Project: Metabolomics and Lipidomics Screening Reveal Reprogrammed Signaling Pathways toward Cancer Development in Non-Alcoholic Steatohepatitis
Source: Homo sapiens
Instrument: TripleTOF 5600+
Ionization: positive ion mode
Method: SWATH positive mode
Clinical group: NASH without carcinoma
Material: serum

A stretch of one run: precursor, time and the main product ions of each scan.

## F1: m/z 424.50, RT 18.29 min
• 407.334 100%
• 401.304 97%
• 410.302 89%
• 409.288 84%
• 373.273 83%
• 391.283 81%
• 411.307 73%
• 133.088 72%
• 412.322 55%
• 387.252 54%
• 403.099 52%
• 419.320 51%
• 408.333 50%
• 393.265 49%
• 367.249 47%
• 357.246 46%
• 395.292 45%
• 149.020 43%
• 375.256 43%
• 319.277 42%
• 389.265 42%
• 295.104 42%

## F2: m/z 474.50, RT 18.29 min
• 184.075 100%
• 104.108 86%
• 363.315 72%
• 273.260 66%
• 401.271 59%
• 447.349 45%
• 149.134 44%
• 181.028 39%
• 465.359 38%
• 240.100 35%
• 467.366 35%
• 217.196 34%
• 125.001 31%
• 121.102 31%
• 461.306 29%
• 437.330 29%
• 445.124 27%
• 123.118 27%
• 166.064 27%
• 429.343 26%
• 203.179 23%
• 133.091 23%

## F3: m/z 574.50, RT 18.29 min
• 560.310 100%
• 561.316 42%
• 572.434 33%
• 563.202 26%
• 562.314 23%
• 501.236 22%
• 563.314 12%
• 559.291 10%
• 557.378 9%
• 564.202 8%
• 551.333 7%
• 227.199 7%
• 565.202 7%
• 104.106 6%
• 502.243 6%
• 556.407 6%
• 565.348 5%
• 555.413 5%
• 522.352 5%
• 550.346 5%
• 445.287 5%
• 569.321 4%

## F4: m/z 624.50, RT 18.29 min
• 616.175 100%
• 616.458 85%
• 621.356 83%
• 610.179 75%
• 355.066 56%
• 617.177 52%
• 560.306 46%
• 611.186 43%
• 617.463 40%
• 612.182 35%
• 622.363 31%
• 605.379 30%
• 227.200 29%
• 543.210 24%
• 610.326 22%
• 609.364 22%
• 607.358 21%
• 603.328 21%
• 600.434 21%
• 611.320 19%
• 619.332 19%
• 614.179 18%

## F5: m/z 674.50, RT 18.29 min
• 665.387 100%
• 616.182 39%
• 660.497 29%
• 666.393 22%
• 671.456 21%
• 227.201 18%
• 667.390 18%
• 617.183 16%
• 560.316 16%
• 429.086 15%
• 663.421 15%
• 543.207 14%
• 662.428 13%
• 655.307 13%
• 661.481 10%
• 652.415 10%
• 651.410 10%
• 654.131 9%
• 341.023 9%
• 667.506 8%
• 545.205 8%
• 355.070 8%

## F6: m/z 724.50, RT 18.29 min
• 709.411 100%
• 710.407 38%
• 184.072 25%
• 704.519 20%
• 715.480 18%
• 711.411 17%
• 560.315 15%
• 227.198 12%
• 712.413 10%
• 716.481 10%
• 718.549 9%
• 543.219 9%
• 701.374 9%
• 707.377 8%
• 700.140 7%
• 705.365 7%
• 655.121 7%
• 717.467 7%
• 703.546 7%
• 717.548 6%
• 719.408 6%
• 706.524 6%

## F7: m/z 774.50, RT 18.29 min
• 758.571 100%
• 759.573 53%
• 184.074 42%
• 760.581 30%
• 761.583 13%
• 753.448 11%
• 752.506 11%
• 737.442 6%
• 758.226 5%
• 762.587 4%
• 766.574 4%
• 772.550 4%
• 185.077 3%
• 754.450 3%

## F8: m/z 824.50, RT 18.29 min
• 817.464 100%
• 818.460 42%
• 806.562 39%
• 820.512 38%
• 808.592 28%
• 810.584 27%
• 822.531 22%
• 819.473 22%
• 184.072 21%
• 560.308 19%
• 807.568 17%
• 821.531 16%
• 804.544 14%
• 811.609 13%
• 809.569 9%
• 543.209 9%
• 811.517 8%
• 763.462 8%
• 518.292 8%
• 805.556 7%
• 800.530 7%
• 803.512 6%

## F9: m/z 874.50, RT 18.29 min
• 861.491 100%
• 862.502 45%
• 560.313 37%
• 863.490 24%
• 864.504 16%
• 796.528 15%
• 870.527 14%
• 544.339 12%
• 543.213 12%
• 561.320 12%
• 518.301 11%
• 865.514 10%
• 563.211 10%
• 866.551 10%
• 545.336 10%
• 519.185 8%
• 544.222 8%
• 868.562 8%
• 871.520 7%
• 674.445 7%
• 502.323 7%
• 865.600 6%

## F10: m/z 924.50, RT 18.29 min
• 905.520 100%
• 906.524 52%
• 560.310 51%
• 518.302 29%
• 907.537 22%
• 543.213 20%
• 906.271 19%
• 903.422 18%
• 519.311 17%
• 914.533 15%
• 694.380 15%
• 917.561 14%
• 544.340 14%
• 919.348 13%
• 911.444 13%
• 519.190 13%
• 520.317 12%
• 882.255 11%
• 563.212 11%
• 561.305 11%
• 616.189 11%
• 501.231 11%

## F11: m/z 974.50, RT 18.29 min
• 560.305 100%
• 518.297 60%
• 544.336 52%
• 966.628 42%
• 561.310 40%
• 520.307 36%
• 502.331 35%
• 970.131 31%
• 543.216 30%
• 545.331 30%
• 519.184 28%
• 519.316 26%
• 922.216 26%
• 960.156 24%
• 967.562 23%
• 954.637 19%
• 960.730 17%
• 952.667 17%
• 563.195 16%
• 547.234 16%
• 798.535 16%
• 969.887 16%

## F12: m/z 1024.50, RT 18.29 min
• 560.310 100%
• 544.335 56%
• 543.210 35%
• 520.313 31%
• 518.301 31%
• 561.325 29%
• 522.358 21%
• 1012.557 21%
• 562.316 17%
• 563.203 17%
• 1016.619 16%
• 1013.648 16%
• 1003.704 16%
• 545.352 16%
• 503.212 15%
• 1007.716 15%
• 944.169 14%
• 519.178 14%
• 1002.718 13%
• 1008.684 13%
• 1008.966 13%
• 1009.304 13%
